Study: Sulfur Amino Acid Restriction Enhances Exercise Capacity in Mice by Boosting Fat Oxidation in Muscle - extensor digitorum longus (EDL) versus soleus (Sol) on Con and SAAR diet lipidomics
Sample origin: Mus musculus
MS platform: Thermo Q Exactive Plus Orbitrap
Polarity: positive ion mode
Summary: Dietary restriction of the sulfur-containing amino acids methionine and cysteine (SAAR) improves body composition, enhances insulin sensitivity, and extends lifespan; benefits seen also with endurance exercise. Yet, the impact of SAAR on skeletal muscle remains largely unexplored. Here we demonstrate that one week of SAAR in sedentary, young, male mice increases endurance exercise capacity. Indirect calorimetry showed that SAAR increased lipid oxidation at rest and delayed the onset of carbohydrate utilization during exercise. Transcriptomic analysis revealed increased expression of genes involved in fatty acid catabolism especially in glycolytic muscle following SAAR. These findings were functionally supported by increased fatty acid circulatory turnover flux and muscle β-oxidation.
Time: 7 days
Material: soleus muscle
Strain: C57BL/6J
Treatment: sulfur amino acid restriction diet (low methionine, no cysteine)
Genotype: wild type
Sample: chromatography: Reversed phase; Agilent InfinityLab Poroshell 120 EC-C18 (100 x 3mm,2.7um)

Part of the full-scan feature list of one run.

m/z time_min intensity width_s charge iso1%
916.738 19.01 4.1e5 13 1 71
870.755 19.01 3.8e5 7 1 76
822.754 19.01 3.5e5 15 - -
771.646 19.01 2.1e5 7 - -
507.513 19.01 1.7e5 15 - -
284.294 19.01 1.6e5 48 - -
945.009 19.01 1.5e5 25 - -
787.711 19.01 1.2e5 32 - -
504.316 19.01 1.1e5 22 - -
536.342 19.01 9.9e4 11 - -
550.555 19.04 6.5e5 11 1 34
912.801 19.04 6.1e5 13 1 63
847.677 19.04 4.6e5 11 1 40
568.566 19.04 4.5e5 8 1 40
858.753 19.04 1.1e5 11 - -
846.730 19.04 1.0e5 14 - -
851.536 19.04 1.0e5 7 - -
761.723 19.04 9.9e4 48 - -
533.529 19.06 4.0e5 13 1 44
797.662 19.08 6.6e5 10 1 53
864.765 19.08 1.4e5 10 - -
746.820 19.08 1.3e5 17 - -
920.789 19.08 1.3e5 10 - -
893.798 19.08 1.3e5 21 - -
576.373 19.08 1.1e5 24 - -
664.696 19.08 9.5e4 21 - -
594.601 19.08 8.9e4 8 - -
878.807 19.11 2.4e5 15 - -
933.939 19.11 2.0e5 39 - -
635.525 19.11 1.7e5 6 - -
493.534 19.11 1.1e5 10 - -
642.602 19.11 9.8e4 24 - -
938.816 19.13 6.6e5 13 1 68
950.816 19.13 6.2e5 14 1 63
754.691 19.13 6.1e5 15 1 57
873.693 19.13 6.0e5 11 1 58
942.754 19.13 4.8e5 13 1 72
896.771 19.13 4.8e5 6 1 67
880.738 19.13 2.0e5 15 - -
527.319 19.13 1.7e5 126 - -
412.188 19.13 1.5e5 38 - -
653.674 19.13 1.3e5 36 - -
504.352 19.13 1.2e5 11 - -
897.693 19.13 1.1e5 15 - -
684.562 19.13 1.1e5 22 - -
564.428 19.13 1.1e5 13 - -
946.806 19.15 3.2e5 14 1 72
548.475 19.15 1.9e5 14 - -
884.752 19.15 1.4e5 8 - -
767.583 19.15 1.3e5 18 - -
420.245 19.15 1.1e5 18 - -
522.459 19.15 1.0e5 8 - -
699.360 19.15 9.5e4 14 - -
977.777 19.15 9.4e4 8 - -
890.780 19.18 2.6e5 14 - -
576.571 19.18 2.4e5 15 - -
918.810 19.18 1.5e5 29 1 74
419.225 19.18 1.4e5 153 - -
798.763 19.18 9.7e4 8 - -
432.295 19.20 1.4e5 27 - -
519.440 19.20 1.2e5 8 - -
639.658 19.20 1.2e5 28 - -
498.196 19.22 1.5e5 85 - -
496.420 19.22 1.4e5 212 - -
518.332 19.22 1.1e5 63 - -
605.500 19.22 1.0e5 14 - -
899.709 19.25 6.5e5 11 1 62
976.832 19.25 5.7e5 10 1 76
922.785 19.25 4.8e5 7 - -
893.584 19.25 2.1e5 14 - -
564.571 19.25 2.1e5 14 - -
916.977 19.25 1.3e5 7 - -
748.790 19.25 1.2e5 28 - -
547.544 19.25 9.7e4 8 - -
964.831 19.27 6.7e5 11 1 61
910.767 19.27 1.8e5 10 - -
923.707 19.27 1.5e5 6 - -
865.667 19.27 1.4e5 8 - -
512.415 19.27 1.2e5 14 - -
916.795 19.29 3.1e5 11 1 74
887.787 19.29 2.9e5 10 - -
863.692 19.29 2.0e5 6 - -
900.763 19.29 1.9e5 7 - -
419.315 19.29 1.4e5 15 - -
764.759 19.29 1.0e5 28 - -
790.874 19.32 4.2e5 50 - -
843.957 19.32 2.1e5 7 1 62
598.576 19.32 2.0e5 7 - -
958.804 19.32 1.8e5 8 - -
827.710 19.32 1.6e5 7 - -
547.288 19.32 1.3e5 8 - -
452.394 19.32 1.2e5 8 - -
838.785 19.34 5.4e5 8 1 56
824.769 19.34 1.9e5 32 - -
932.769 19.34 1.6e5 17 - -
692.015 19.34 1.6e5 80 - -
667.690 19.34 1.1e5 38 - -
984.821 19.36 1.9e5 7 - -
906.752 19.36 1.8e5 14 1 81
817.723 19.36 1.5e5 15 - -
